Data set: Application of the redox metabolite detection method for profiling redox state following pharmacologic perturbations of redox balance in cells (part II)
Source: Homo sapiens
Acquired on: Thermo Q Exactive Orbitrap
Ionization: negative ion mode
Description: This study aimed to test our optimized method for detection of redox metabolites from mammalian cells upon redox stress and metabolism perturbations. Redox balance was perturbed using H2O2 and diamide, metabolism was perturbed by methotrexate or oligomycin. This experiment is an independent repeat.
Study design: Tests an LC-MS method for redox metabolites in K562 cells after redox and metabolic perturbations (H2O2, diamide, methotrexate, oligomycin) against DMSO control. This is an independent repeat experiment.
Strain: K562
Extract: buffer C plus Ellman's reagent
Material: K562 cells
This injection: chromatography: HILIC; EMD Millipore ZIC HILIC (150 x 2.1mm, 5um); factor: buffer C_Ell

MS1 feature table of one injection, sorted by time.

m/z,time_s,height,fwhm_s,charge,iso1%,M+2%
689.026,381,8.0e4,6,-,-,-
576.986,381,7.2e4,14,-,-,-
471.951,381,6.8e4,4,-,-,-
342.045,381,6.8e4,15,-,-,-
287.125,381,6.0e4,3,-,-,-
340.127,381,5.9e4,15,-,-,-
248.973,381,5.6e4,12,-,-,-
430.085,382,4.7e5,8,1,14,-
319.079,383,6.8e5,7,1,16,-
229.959,383,6.5e5,6,-,-,-
227.961,383,5.6e5,8,-,-,-
138.020,383,4.8e5,82,-,-,-
537.998,383,3.5e5,6,1,12,-
557.020,383,3.1e5,9,-,-,-
424.069,383,2.4e5,6,-,-,-
295.034,383,2.0e5,5,-,-,-
322.115,383,2.0e5,6,-,-,-
177.041,383,1.8e5,35,-,-,-
82.030,383,1.7e5,15,-,-,-
265.148,383,1.4e5,8,-,-,-
183.993,383,1.4e5,15,-,-,-
584.978,383,1.3e5,10,1,43,-
349.126,383,1.1e5,6,-,-,-
402.947,383,1.1e5,9,-,-,-
297.883,383,1.1e5,9,-,-,-
598.062,383,1.0e5,10,-,-,-
283.086,383,8.8e4,6,-,-,-
323.062,383,8.6e4,10,-,-,-
287.007,383,8.5e4,3,-,-,-
555.004,384,5.6e5,8,1,18,-
442.969,384,2.4e5,8,-,-,-
339.124,384,2.4e5,10,-,-,-
531.980,384,8.1e4,9,-,-,-
378.988,385,7.1e5,4,1,23,-
774.959,385,6.6e5,9,-,-,-
782.950,385,5.5e5,9,1,24,-
121.051,385,5.1e5,17,-,-,-
452.096,385,4.1e5,10,1,17,-
176.057,385,4.1e5,11,-,-,-
111.020,385,3.8e5,9,-,-,-
595.976,385,3.2e5,7,1,23,-
291.009,385,3.0e5,5,-,-,-
408.107,385,2.9e5,10,-,-,-
91.249,385,2.7e5,9,-,-,-
253.050,385,2.6e5,6,-,-,-
368.982,385,2.6e5,6,-,-,-
342.984,385,2.4e5,8,-,-,-
760.968,385,2.1e5,9,-,-,-
408.091,385,2.0e5,6,-,-,-
122.007,385,1.9e5,9,-,-,-
170.997,385,1.7e5,9,-,-,-
565.005,385,1.5e5,7,-,-,-
328.049,385,1.5e5,5,-,-,-
270.102,385,1.5e5,27,-,-,-
521.008,385,1.2e5,5,-,-,-
557.986,385,1.2e5,4,-,-,-
516.018,385,1.2e5,6,-,-,-
295.025,385,1.1e5,10,-,-,-
325.041,385,1.1e5,10,-,-,-
238.128,385,1.0e5,6,-,-,-
240.013,386,2.3e5,8,-,-,-
576.080,386,1.6e5,10,-,-,-
248.021,386,1.6e5,7,-,-,-
347.038,386,6.3e4,6,-,-,-
389.012,387,1.0e6,6,1,18,3
152.989,387,9.3e5,11,-,-,-
239.060,387,6.5e5,7,1,8,10
181.992,387,4.7e5,11,-,-,-
187.073,387,4.4e5,9,-,-,-
292.011,387,3.7e5,6,-,-,-
123.015,387,3.1e5,11,-,-,-
449.969,387,3.0e5,5,-,-,-
464.917,387,2.7e5,10,1,23,-
391.034,387,2.2e5,12,-,-,-
381.031,387,2.2e5,11,-,-,-
323.037,387,2.0e5,6,-,-,-
586.994,387,1.4e5,6,-,-,-
379.016,387,1.1e5,10,-,-,-
462.968,387,1.0e5,7,-,-,-
364.039,387,9.4e4,4,-,-,-
283.069,387,9.0e4,16,-,-,-
244.008,387,8.4e4,6,-,-,-
425.004,387,8.3e4,10,-,-,-
291.036,387,8.0e4,6,-,-,-
376.134,387,7.7e4,5,-,-,-
288.918,387,7.2e4,15,-,-,-
351.960,387,6.4e4,7,-,-,-
422.005,387,6.3e4,11,-,-,-
625.953,387,6.3e4,6,-,-,-
287.035,387,6.2e4,5,-,-,-
269.249,387,6.0e4,88,-,-,-
387.045,387,5.9e4,4,-,-,-
598.969,387,5.7e4,13,-,-,-
144.030,389,7.5e5,11,-,-,-
336.058,389,4.1e5,8,1,15,-
126.020,389,3.5e5,11,-,-,-
136.041,389,3.0e5,9,-,-,-
471.951,389,2.9e5,7,-,-,-
164.072,389,1.7e5,54,-,-,-
122.991,389,1.2e5,44,-,-,-
